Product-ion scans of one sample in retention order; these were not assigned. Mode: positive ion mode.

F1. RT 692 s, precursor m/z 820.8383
mz_values = { 265.965,279.927,298.003,383.988,384.961,398.002,398.962,402.031,409.070,416.011,427.014,468.103,545.110,546.197,559.108,560.156,561.039,563.070,577.182,659.235,660.222,661.225,662.240,707.335,739.494,800.905,801.284,803.474 };
intensity_values = { 2.9,4.2,1.7,15.9,3.3,41.8,8.5,2.5,1.7,2.9,2.2,1.7,7.1,2.6,22.9,5.0,2.4,1.8,3.2,100.0,24.5,12.3,1.7,1.6,4.0,1.9,1.6,2.9 };

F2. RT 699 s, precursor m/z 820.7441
mz_values = { 272.965,375.115,383.988,390.023,393.140,397.951,407.055,407.920,416.923,425.063,467.095,485.110,545.173,559.194,659.265,660.236,661.202,738.369,739.388,740.296,740.497,775.365,783.316,800.544,801.373,801.551,802.452,803.486 };
intensity_values = { 73.2,30.2,28.4,25.4,33.9,55.6,68.4,24.9,22.0,38.8,43.4,20.2,23.1,27.1,100.0,39.5,35.3,20.3,37.4,36.8,20.7,28.7,20.2,48.6,95.6,26.8,59.3,57.6 };

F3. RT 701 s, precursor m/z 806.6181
mz_values = { 265.985,267.035,284.035,313.169,383.990,384.997,385.963,396.082,398.268,402.002,475.139,545.110,546.172,645.241,646.207,647.141,668.426,723.490,724.218,785.478,786.505,787.402,787.586,788.367,788.577,789.369,790.361,804.313 };
intensity_values = { 8.4,3.6,5.8,2.5,74.5,16.0,2.8,4.2,2.8,4.4,2.5,32.5,11.0,100.0,37.5,5.2,2.6,3.0,2.4,3.0,11.4,8.0,3.3,3.2,3.8,4.5,2.2,5.6 };

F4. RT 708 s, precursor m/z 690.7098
mz_values = { 218.000,232.018,250.003,311.049,335.962,350.021,351.019,364.013,365.022,366.032,367.992,382.044,463.101,464.079,465.080,477.134,478.063,481.095,563.243,577.219,578.222,579.199,590.313,646.314 };
intensity_values = { 1.4,8.7,2.8,1.1,3.2,62.3,16.0,32.3,9.2,1.6,6.5,3.7,23.7,4.6,1.4,16.2,1.7,2.6,1.7,100.0,27.7,4.2,1.9,1.2 };

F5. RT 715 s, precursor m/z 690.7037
mz_values = { 209.965,211.055,217.994,232.055,233.001,246.018,250.067,263.910,335.984,350.013,351.069,351.944,364.019,365.007,367.993,381.929,463.082,464.078,477.090,481.193,491.089,512.085,577.203,578.214,579.227,591.348,662.287,671.307 };
intensity_values = { 1.4,1.1,3.4,8.3,1.8,1.4,1.8,1.1,1.9,48.1,11.7,1.3,27.3,7.0,5.2,2.3,22.4,6.7,8.4,1.4,1.9,1.2,100.0,21.2,3.4,1.2,1.1,1.4 };

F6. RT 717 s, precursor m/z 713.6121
mz_values = { 196.117,210.033,211.029,214.033,227.965,433.083,441.101,458.924,543.079,555.202,556.220,640.379,641.364,666.356,667.239,668.337,669.337,670.342,692.809,693.450,694.394,695.171 };
intensity_values = { 1.3,13.6,2.1,2.9,4.1,1.7,1.9,1.7,1.1,2.8,1.8,2.7,1.1,1.3,2.3,100.0,42.2,7.0,1.3,1.1,1.3,1.2 };

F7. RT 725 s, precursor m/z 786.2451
mz_values = { 244.034,262.043,263.017,409.083,434.117,434.777,435.121,453.108,525.044,588.406,604.391,606.378,622.471,623.542,624.427,625.115,645.383,671.404,689.388,705.376,707.211,707.428,749.479,755.272,766.484,767.446,768.397,769.306 };
intensity_values = { 35.4,29.9,24.0,37.2,19.6,17.9,99.7,49.5,18.6,17.8,22.6,18.4,40.4,37.7,29.6,21.4,22.7,25.2,33.2,17.8,59.2,30.3,34.8,21.6,100.0,90.6,49.0,19.0 };

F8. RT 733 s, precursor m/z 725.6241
mz_values = { 237.070,251.054,277.025,295.089,377.123,389.129,393.121,399.131,405.146,406.168,417.093,418.185,423.140,435.102,436.133,451.147,453.108,454.124,671.379,689.380,690.414,695.399,696.007,706.454,706.904,707.445,708.140,708.485 };
intensity_values = { 2.8,2.9,3.1,3.2,3.4,3.6,3.6,3.8,13.6,4.2,13.5,4.2,11.4,100.0,23.9,3.2,70.8,14.4,2.6,9.1,3.9,10.3,2.7,5.6,4.3,17.6,3.0,5.7 };

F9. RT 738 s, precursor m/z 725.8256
mz_values = { 210.022,253.092,277.074,279.078,377.110,389.131,393.054,405.120,406.127,417.145,418.115,423.145,435.112,436.093,453.130,454.101,654.377,677.315,682.328,689.464,695.222,696.381,705.521,706.227,706.444,706.913,707.483,708.442 };
intensity_values = { 4.1,2.5,4.0,2.6,4.2,2.7,3.0,12.4,5.1,11.4,5.7,12.4,100.0,24.5,78.2,21.8,3.0,3.3,15.3,7.6,13.2,3.7,2.9,2.9,6.2,7.4,23.7,7.8 };

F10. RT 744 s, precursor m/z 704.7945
mz_values = { 231.980,232.995,250.024,350.049,364.044,365.011,366.021,377.998,382.043,383.003,477.090,478.084,495.047,577.222,591.261,592.287,593.229,594.332,604.192,684.592,685.287 };
intensity_values = { 12.8,1.7,2.6,4.3,100.0,23.7,2.3,1.2,7.7,2.0,28.1,6.8,1.6,4.7,97.5,28.5,4.2,1.2,1.3,2.1,1.7 };

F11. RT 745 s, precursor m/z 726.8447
mz_values = { 210.055,211.094,228.041,377.047,399.175,405.135,417.076,423.070,424.132,435.123,436.115,453.123,454.053,455.125,473.112,569.275,654.372,682.351,683.278,689.463,691.426,695.390,705.967,706.497,707.196,707.544,708.230,708.487 };
intensity_values = { 10.4,1.8,5.5,1.8,2.3,2.2,3.6,2.7,1.8,23.5,8.6,20.3,4.9,5.5,2.0,3.4,2.0,100.0,20.9,2.8,1.5,3.4,2.8,4.7,7.7,3.8,1.9,2.3 };

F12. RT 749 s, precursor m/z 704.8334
mz_values = { 210.004,231.997,232.994,250.000,267.949,350.025,364.034,365.002,366.053,381.967,383.046,477.101,478.105,495.103,577.235,591.233,592.209,593.223,604.330,660.483,684.569 };
intensity_values = { 1.5,10.3,1.9,4.5,1.5,2.6,100.0,14.8,3.3,4.5,1.6,32.2,8.0,1.6,1.7,94.1,26.0,2.7,1.2,1.3,2.6 };

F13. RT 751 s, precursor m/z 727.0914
mz_values = { 210.062,211.013,228.015,251.084,405.131,406.172,417.085,418.141,423.113,434.656,435.126,436.089,437.167,453.117,454.168,455.091,473.038,654.277,682.350,683.312,695.218,696.255,706.223,706.599,707.010,707.314,707.573,708.360 };
intensity_values = { 12.2,2.4,7.1,3.1,2.8,2.4,4.0,2.4,3.9,2.1,47.5,15.3,2.0,24.3,11.3,4.3,2.3,2.1,100.0,26.0,9.2,4.7,4.9,6.0,7.0,9.2,4.1,4.8 };

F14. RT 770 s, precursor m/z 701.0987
mz_values = { 282.138,400.235,470.086,646.101,646.612,647.543,656.234,664.585,665.556,665.706,666.582,681.862,682.634,683.601,684.570 };
intensity_values = { 3.6,1.6,1.1,1.8,4.1,1.9,1.1,17.0,7.6,1.8,2.9,1.4,100.0,50.8,13.0 };

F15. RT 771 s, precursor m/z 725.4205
mz_values = { 277.040,365.099,394.968,405.117,407.069,412.926,416.887,417.134,423.091,434.780,435.108,436.100,453.095,454.070,607.345,641.118,666.342,677.357,679.326,689.446,690.526,691.420,694.925,705.384,706.461,707.402,708.505,709.234 };
intensity_values = { 8.9,9.8,8.2,9.1,10.3,8.6,11.4,24.7,7.5,13.0,100.0,29.5,78.5,18.2,7.8,8.3,7.9,12.9,8.0,7.8,14.5,8.4,8.5,20.3,22.4,27.8,35.7,7.6 };

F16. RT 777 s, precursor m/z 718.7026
mz_values = { 224.050,231.966,246.048,249.964,364.024,365.035,366.056,378.015,378.987,380.056,382.027,396.141,477.094,478.146,491.126,492.052,493.105,545.223,547.175,591.226,592.250,593.237,605.283,606.209,673.272,674.363,691.305,701.377 };
intensity_values = { 3.4,10.1,6.7,3.3,100.0,12.7,2.6,32.2,7.8,3.0,3.1,2.8,10.3,3.3,19.3,4.5,2.7,4.1,2.3,46.8,12.8,2.6,82.2,23.7,2.8,2.7,3.1,3.4 };

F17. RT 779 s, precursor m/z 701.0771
mz_values = { 282.157,283.186,442.275,521.304,529.089,562.540,634.648,646.628,647.512,648.556,664.580,665.578,666.617,681.573,682.603,683.620,684.611 };
intensity_values = { 2.7,1.6,1.5,1.1,1.2,1.4,1.9,4.5,2.5,1.2,16.0,6.8,1.3,1.2,100.0,50.0,10.2 };

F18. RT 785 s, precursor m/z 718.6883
mz_values = { 246.064,250.095,364.082,365.088,378.026,378.965,380.910,382.244,399.036,402.142,475.148,477.117,491.128,505.090,513.216,527.334,548.318,559.117,591.260,605.274,606.293,662.522,671.409,673.368,674.603,682.680,699.328,701.311 };
intensity_values = { 9.7,15.1,69.5,20.3,90.8,25.9,8.9,9.4,13.0,16.8,11.4,8.9,29.6,15.4,11.8,14.1,8.3,9.0,21.8,100.0,29.6,9.5,15.1,9.7,10.7,11.3,11.7,17.2 };

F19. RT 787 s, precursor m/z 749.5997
mz_values = { 463.054,493.194,495.000,505.164,519.148,534.219,561.283,562.247,568.396,570.304,587.270,631.304,633.346,649.437,668.257,675.432,687.471,690.521,691.330,703.511,705.380,709.309,713.419,715.348,731.480,732.195,732.596,747.412 };
intensity_values = { 20.8,38.9,29.9,42.3,19.2,19.7,82.8,19.3,40.3,32.1,20.9,21.0,21.2,19.8,25.5,29.4,24.8,23.5,31.9,39.4,29.3,100.0,19.7,50.2,97.3,19.8,33.0,34.2 };

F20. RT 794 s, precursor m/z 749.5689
mz_values = { 292.897,398.710,447.059,462.943,464.030,483.221,495.163,509.118,552.553,561.199,568.447,569.104,570.341,586.331,588.389,649.324,668.295,689.589,691.394,702.358,703.494,704.337,709.295,730.559,731.438,732.381,733.568,747.511 };
intensity_values = { 10.8,9.3,8.1,8.6,11.6,7.7,7.5,11.8,7.1,11.7,11.3,9.3,15.6,13.6,8.0,7.5,9.3,9.3,12.5,7.4,8.3,13.7,83.0,11.9,8.9,29.2,7.9,100.0 };

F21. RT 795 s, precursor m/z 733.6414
mz_values = { 255.021,364.051,378.070,422.962,474.935,477.016,491.042,505.125,520.104,533.245,545.240,552.382,553.348,564.459,570.320,571.558,589.282,605.262,651.260,659.240,661.355,675.457,679.273,686.374,687.557,689.359,715.457,717.451 };
intensity_values = { 26.0,37.0,49.3,22.7,26.5,48.0,44.4,50.8,42.4,22.6,48.9,81.4,35.8,26.5,78.8,32.4,25.3,100.0,36.8,23.1,78.9,32.0,31.3,30.1,24.5,40.7,89.6,99.5 };

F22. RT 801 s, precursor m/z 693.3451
mz_values = { 210.982,226.997,227.988,248.937,249.945,354.095,380.031,381.078,418.981,435.053,436.985,437.976,450.113,483.129,505.201,506.207,507.157,509.084,581.303,633.344,647.242,673.452,674.289,675.426,676.490,677.243,691.301,691.567 };
intensity_values = { 8.0,10.9,1.9,5.9,2.5,2.1,2.1,2.9,2.3,2.0,42.7,3.9,1.8,2.9,100.0,21.8,1.9,1.8,1.8,2.0,3.5,2.4,3.0,5.9,2.7,2.5,4.0,1.9 };

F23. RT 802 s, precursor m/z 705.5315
mz_values = { 367.113,386.112,387.203,404.123,408.119,450.965,477.049,484.272,491.255,503.181,505.168,519.159,531.304,532.273,533.329,547.212,589.194,591.283,592.304,619.355,633.300,658.444,677.464,685.455,686.526,687.325,689.418,703.412 };
intensity_values = { 11.7,14.2,13.1,26.1,20.8,11.8,12.9,20.3,14.4,16.4,28.6,36.9,61.0,22.3,15.7,17.6,17.5,14.8,11.6,17.5,14.4,12.3,12.2,20.9,18.8,25.1,33.8,100.0 };

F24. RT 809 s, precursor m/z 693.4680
mz_values = { 209.866,238.243,298.272,334.990,394.116,420.209,423.084,436.973,438.084,451.178,463.022,477.160,483.114,505.138,506.116,507.211,523.147,532.182,534.233,547.275,575.115,618.288,647.147,657.474,673.178,674.569,675.282,691.512 };
intensity_values = { 12.3,12.3,13.8,15.2,9.6,13.2,20.8,37.4,10.7,13.4,10.7,17.7,17.5,100.0,25.8,9.9,18.2,18.8,11.1,14.1,9.7,18.3,10.4,13.0,10.2,17.9,51.7,67.1 };

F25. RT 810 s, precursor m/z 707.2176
mz_values = { 304.866,358.902,392.984,407.087,517.164,519.126,529.178,551.208,591.237,592.110,607.256,625.175,660.237,660.460,661.454,663.394,671.285,687.383,687.783,688.308,689.229,689.566,690.167,690.547,691.234,693.335,705.390,705.695 };
intensity_values = { 8.7,7.6,7.9,6.6,9.5,17.8,7.5,8.0,10.6,6.9,15.5,9.0,10.6,7.0,6.9,25.1,6.8,13.4,16.2,100.0,47.4,7.0,27.3,14.2,7.0,8.9,15.7,21.0 };

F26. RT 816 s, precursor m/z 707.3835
mz_values = { 391.960,393.092,419.147,435.072,437.109,448.054,448.989,451.073,486.272,493.083,503.166,505.154,519.203,547.307,551.221,573.301,579.292,591.296,607.245,631.379,661.336,663.343,663.504,674.428,689.429,690.085,693.227,705.480 };
intensity_values = { 25.3,21.3,25.5,28.0,24.3,26.7,63.7,34.2,21.3,25.8,26.4,30.7,39.5,30.0,21.2,29.4,34.7,66.2,27.7,43.1,23.8,46.1,24.6,21.8,28.8,22.7,46.3,100.0 };

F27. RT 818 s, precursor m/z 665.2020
mz_values = { 313.178,351.021,361.147,407.051,416.959,475.256,489.205,491.195,492.239,505.086,506.092,507.256,552.166,575.303,576.290,577.245,580.147,581.178,582.930,584.233,586.331,607.098,607.324,608.138,619.291,645.305,647.402,663.429 };
intensity_values = { 31.6,69.7,29.5,67.3,31.6,100.0,29.8,74.3,26.2,47.4,27.7,27.5,47.3,36.0,25.9,57.8,33.1,28.8,29.6,43.8,38.1,26.1,46.0,42.2,28.8,45.5,36.5,95.4 };

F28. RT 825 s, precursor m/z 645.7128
mz_values = { 283.115,308.116,335.053,381.210,391.068,449.067,463.062,464.204,466.990,493.115,499.147,516.147,516.372,519.161,520.053,525.209,559.100,563.960,565.190,587.772,589.397,598.366,601.210,626.440,626.926,627.189,627.420,628.372 };
intensity_values = { 25.3,36.9,52.8,39.6,100.0,36.1,59.8,69.2,22.1,47.3,17.2,29.8,30.2,64.2,16.7,24.3,21.2,21.6,98.4,58.9,42.1,79.9,22.6,66.5,50.5,26.4,33.7,74.0 };

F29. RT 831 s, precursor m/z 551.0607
mz_values = { 265.053,296.334,298.222,299.287,300.116,394.241,505.022,534.388,535.174 };
intensity_values = { 4.9,3.4,100.0,29.9,8.5,6.7,4.3,2.2,6.4 };

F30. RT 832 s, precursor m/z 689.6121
mz_values = { 319.084,375.111,435.084,446.960,473.959,502.116,507.205,515.218,518.226,519.230,531.255,536.335,559.341,560.321,561.147,571.274,572.210,573.202,574.274,589.491,599.334,601.303,602.376,606.232,617.156,656.460,670.634,671.191 };
intensity_values = { 20.0,21.4,14.1,18.8,15.6,13.3,30.7,17.7,39.0,24.3,23.0,16.2,100.0,30.7,19.1,23.8,14.2,52.8,13.4,15.8,13.4,14.4,16.0,13.2,16.3,15.4,16.6,21.1 };

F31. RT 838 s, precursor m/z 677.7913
mz_values = { 194.991,224.897,226.939,248.909,395.020,421.001,422.026,423.095,432.960,437.158,467.145,477.089,481.022,489.207,490.197,496.303,505.163,506.250,507.054,507.360,519.092,523.272,543.461,559.209,563.025,612.428,659.417,661.452 };
intensity_values = { 4.6,3.7,3.5,3.3,3.2,38.5,4.0,2.6,2.6,3.0,8.8,3.4,2.8,100.0,16.1,2.7,44.6,6.1,3.6,8.0,3.4,3.4,2.9,2.8,2.8,3.0,3.1,2.6 };

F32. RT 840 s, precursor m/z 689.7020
mz_values = { 224.967,257.116,379.072,391.201,396.892,435.006,440.147,486.929,489.092,503.187,505.076,515.183,519.298,526.022,533.214,535.273,559.356,560.150,571.376,574.185,577.214,601.261,632.492,643.462,663.585,671.424,672.357,673.369 };
intensity_values = { 30.5,42.3,35.4,33.5,31.2,71.4,29.8,34.9,38.5,69.5,40.2,38.3,100.0,32.7,51.2,34.0,96.5,37.5,27.1,45.1,92.4,37.1,36.5,35.6,35.5,71.9,54.6,72.4 };

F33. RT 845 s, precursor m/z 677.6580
mz_values = { 252.772,283.273,284.053,303.303,315.303,336.928,350.882,407.116,420.937,425.324,437.303,489.211,505.193,507.330,535.271,547.240,548.084,561.398,587.254,599.372,602.209,617.307,630.522,635.460,642.213,643.465,658.303,659.270 };
intensity_values = { 20.1,22.3,11.8,22.1,15.2,46.5,24.0,16.1,19.4,18.3,29.2,73.1,100.0,34.5,31.0,18.0,12.3,24.6,27.9,15.0,30.4,21.6,13.4,15.1,12.6,20.4,14.4,26.9 };

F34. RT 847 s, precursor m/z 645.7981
mz_values = { 269.115,281.991,285.085,346.334,358.936,360.022,387.991,441.022,459.072,469.272,475.051,505.052,505.243,527.209,554.460,563.022,564.325,570.272,587.193,601.147,609.243,611.646,626.210,627.117,627.407,628.469,629.412,644.091 };
intensity_values = { 57.3,83.1,74.7,46.4,51.0,78.6,90.4,39.6,76.7,54.1,26.5,22.4,41.6,29.7,27.7,25.2,54.7,31.4,100.0,26.5,66.5,30.7,33.8,43.7,26.0,77.4,50.6,21.5 };

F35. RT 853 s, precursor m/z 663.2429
mz_values = { 281.807,365.715,380.250,390.116,392.979,406.092,407.100,424.089,425.120,445.053,463.022,469.149,477.027,489.115,493.397,541.210,551.156,552.196,589.074,589.286,603.291,607.291,617.120,617.412,619.337,644.428,645.408,661.406 };
intensity_values = { 6.2,7.2,12.3,7.4,13.4,63.4,15.0,100.0,41.2,8.6,7.7,9.0,13.6,28.6,6.5,7.4,19.1,25.1,11.6,20.3,6.3,13.2,14.1,7.7,6.7,11.8,7.0,50.8 };

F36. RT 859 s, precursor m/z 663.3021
mz_values = { 193.210,248.897,297.147,360.147,400.966,404.804,405.019,424.104,425.074,489.170,492.305,495.928,505.272,518.209,531.991,549.088,550.312,551.186,552.105,563.366,575.324,576.456,607.314,618.240,643.304,645.383,646.516,661.410 };
intensity_values = { 18.5,24.0,13.6,27.9,13.0,22.6,47.1,64.2,18.2,76.3,12.4,12.3,12.4,18.8,13.9,30.4,18.9,14.4,18.7,12.1,64.3,24.1,19.8,14.8,11.9,92.4,22.2,100.0 };

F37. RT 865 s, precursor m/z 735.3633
mz_values = { 382.953,385.091,386.059,397.028,501.167,502.175,503.265,515.227,517.177,518.250,518.606,518.803,519.193,520.189,521.196,533.144,635.206,636.088,653.327,654.283,655.246,689.386,710.397,729.464,730.313,731.525,732.550,733.481 };
intensity_values = { 1.7,28.9,5.9,3.1,87.3,20.7,9.8,2.5,3.5,1.7,2.5,5.3,45.3,32.4,3.6,10.1,3.3,2.1,100.0,43.7,13.5,2.2,1.9,3.0,2.0,3.4,2.5,5.4 };

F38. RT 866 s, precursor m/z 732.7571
mz_values = { 276.935,383.031,385.095,386.074,397.045,403.084,439.148,501.203,502.178,503.226,506.178,514.961,515.317,517.187,518.207,519.190,520.210,533.113,547.262,635.011,635.292,636.325,652.612,653.292,654.267,655.323,675.553,712.325 };
intensity_values = { 2.7,1.4,29.3,5.8,4.1,1.3,1.5,100.0,26.8,2.2,1.4,2.8,2.1,11.2,3.9,66.7,12.3,3.7,1.3,1.7,4.4,4.2,4.1,98.4,29.5,2.4,1.5,1.6 };

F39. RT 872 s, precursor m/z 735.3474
mz_values = { 340.992,386.004,388.022,481.213,489.207,502.077,503.159,516.157,517.272,520.047,520.257,521.159,592.053,594.178,615.490,616.242,653.314,653.961,654.323,655.241,688.891,695.277,699.365,705.647,716.592,718.411,719.303,733.507 };
intensity_values = { 28.9,21.5,20.2,15.9,18.8,19.5,22.4,49.7,21.1,23.0,21.1,18.2,25.3,22.0,42.3,20.6,32.5,22.4,87.6,17.3,24.7,19.0,16.0,33.5,24.0,16.3,20.4,100.0 };

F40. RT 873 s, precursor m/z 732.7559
mz_values = { 259.053,354.992,363.116,375.991,384.935,385.075,386.048,434.150,450.935,478.238,489.178,501.162,514.310,515.253,519.107,520.186,529.647,530.741,633.272,653.151,653.374,657.866,671.117,685.422,705.303,715.364,715.813,716.346 };
intensity_values = { 11.5,19.3,19.7,13.4,27.9,14.5,10.3,12.1,12.2,33.1,13.4,100.0,14.9,16.8,59.3,30.7,10.6,11.8,18.5,89.8,100.0,14.7,21.5,26.0,15.6,11.4,45.7,23.4 };

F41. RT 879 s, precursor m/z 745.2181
mz_values = { 319.147,475.366,543.210,552.209,607.299,608.278,662.591,663.381,664.354,665.025,665.314,665.547,675.289,676.213,676.417,677.303 };
intensity_values = { 1.3,1.2,1.5,1.2,16.0,7.0,2.3,100.0,63.8,2.6,11.8,1.1,4.1,2.9,4.1,1.1 };

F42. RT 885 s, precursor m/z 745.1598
mz_values = { 463.176,551.337,573.366,607.245,608.265,608.392,609.358,615.272,663.387,664.393,664.982,665.378,677.272,742.584 };
intensity_values = { 1.5,1.1,1.3,11.7,5.6,1.4,2.0,1.7,100.0,44.1,2.8,8.2,1.2,1.1 };

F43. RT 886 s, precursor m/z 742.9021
mz_values = { 551.129,607.277,608.290,663.383,664.380,665.331,739.520 };
intensity_values = { 1.6,12.0,5.7,100.0,31.7,2.2,1.5 };

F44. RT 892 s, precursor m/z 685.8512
mz_values = { 283.781,289.834,321.053,324.272,356.772,364.959,370.991,374.804,382.137,393.182,428.210,431.008,431.742,489.205,493.178,512.146,515.130,515.425,529.365,539.211,585.828,586.154,616.474,625.336,640.189,641.335,666.748,669.334 };
intensity_values = { 28.6,24.9,16.2,29.2,34.6,52.4,27.6,23.6,28.3,19.9,32.6,100.0,16.0,31.2,24.9,14.7,42.9,26.2,23.4,39.0,24.4,21.0,57.8,22.8,24.8,15.9,36.3,27.2 };

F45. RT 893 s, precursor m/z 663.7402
mz_values = { 380.116,418.898,424.139,427.241,429.178,439.022,440.084,489.149,490.135,492.022,495.149,496.094,497.119,518.303,543.338,551.222,552.213,553.108,553.317,575.279,589.365,607.287,608.276,608.983,619.237,645.350,646.366,647.360 };
intensity_values = { 2.5,4.6,2.0,2.8,2.5,2.6,1.9,2.5,2.1,3.8,25.2,8.0,2.8,2.3,1.7,81.9,27.7,2.0,2.2,3.1,1.9,100.0,30.4,4.0,2.2,2.4,2.6,4.2 };

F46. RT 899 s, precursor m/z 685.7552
mz_values = { 274.968,300.742,303.022,309.146,314.678,337.147,391.022,392.208,397.085,428.020,446.146,487.022,489.178,515.042,528.147,573.022,582.272,584.397,598.146,605.397,606.427,609.459,616.346,616.664,619.647,638.897,667.597,669.396 };
intensity_values = { 93.5,99.4,29.7,24.0,42.5,61.9,55.2,19.8,38.5,18.2,19.8,31.9,29.5,52.4,42.1,38.5,19.8,25.4,27.3,35.6,18.9,84.9,100.0,78.4,28.3,43.9,39.9,35.3 };

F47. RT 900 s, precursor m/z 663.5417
mz_values = { 282.053,284.084,336.207,380.097,407.084,408.147,411.338,424.130,454.210,481.043,495.167,496.085,497.083,519.928,535.175,549.076,551.165,551.904,552.146,553.169,561.334,590.280,606.649,607.232,608.205,609.381,647.246,661.385 };
intensity_values = { 3.8,3.6,4.0,7.1,5.3,5.0,4.5,5.4,3.5,8.0,26.6,29.5,3.7,6.5,5.4,7.5,83.8,3.6,22.2,3.6,5.0,3.6,4.9,100.0,22.4,3.8,3.7,7.7 };

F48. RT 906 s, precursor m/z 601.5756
mz_values = { 177.022,208.960,219.052,249.051,291.209,325.178,348.927,349.990,377.022,378.240,402.022,415.271,419.989,438.210,459.147,460.193,485.115,518.083,523.241,527.147,527.455,557.486,567.335,583.366,584.085 };
intensity_values = { 42.2,18.7,7.9,12.4,18.7,27.8,100.0,5.7,12.2,6.2,26.1,6.9,11.9,35.3,22.9,27.0,30.8,12.1,29.6,44.3,17.4,6.4,29.7,13.3,34.2 };

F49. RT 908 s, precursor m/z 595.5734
mz_values = { 246.116,285.020,336.990,340.178,367.199,383.025,383.928,413.240,422.052,453.053,469.116,471.022,511.991,516.960,520.334,537.272,546.647,547.380,549.396,564.116,564.307,576.245,577.396,578.635,579.267,579.492 };
intensity_values = { 25.1,10.5,18.3,18.1,2.3,29.7,23.2,38.4,17.0,17.8,22.5,31.3,15.5,71.7,30.3,16.0,64.2,84.2,29.0,12.3,15.8,65.2,100.0,38.8,6.2,12.4 };

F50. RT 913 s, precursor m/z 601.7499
mz_values = { 260.959,301.023,304.115,318.053,319.084,348.981,349.980,350.990,377.053,378.083,415.000,428.241,459.186,459.963,460.162,487.396,488.226,528.414,543.305,545.334,583.396,584.426 };
intensity_values = { 2.6,5.4,6.0,2.8,6.1,100.0,18.2,3.6,3.4,1.2,2.9,4.1,4.5,12.0,3.6,4.2,8.9,1.4,3.9,2.7,2.8,6.4 };

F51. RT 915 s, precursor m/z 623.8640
mz_values = { 220.990,278.049,296.178,298.016,300.115,367.083,419.990,421.147,463.297,464.265,468.147,519.340,520.193,529.320,530.177,547.093,547.260,547.668,548.255,579.117,579.329,580.303,588.460,604.371,604.657,605.512,607.241,622.359 };
intensity_values = { 6.9,17.9,16.7,15.4,5.7,5.2,4.4,4.2,14.2,6.0,7.9,100.0,19.4,23.9,4.6,53.2,34.8,3.5,12.6,7.1,7.1,4.5,8.6,13.4,6.5,11.1,6.0,34.9 };

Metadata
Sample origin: Fungi
Instrument: amaZon X
Preparation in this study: Crude extracts of fungal strains in pure culture analysed by UPLC-ESI-MS/MS on an amaZon X ion trap.
Method: UPLC-ESI-MS/MS, amaZon X
Setting: root endosphere isolate
Material: crude extract of pure fungal culture
Title: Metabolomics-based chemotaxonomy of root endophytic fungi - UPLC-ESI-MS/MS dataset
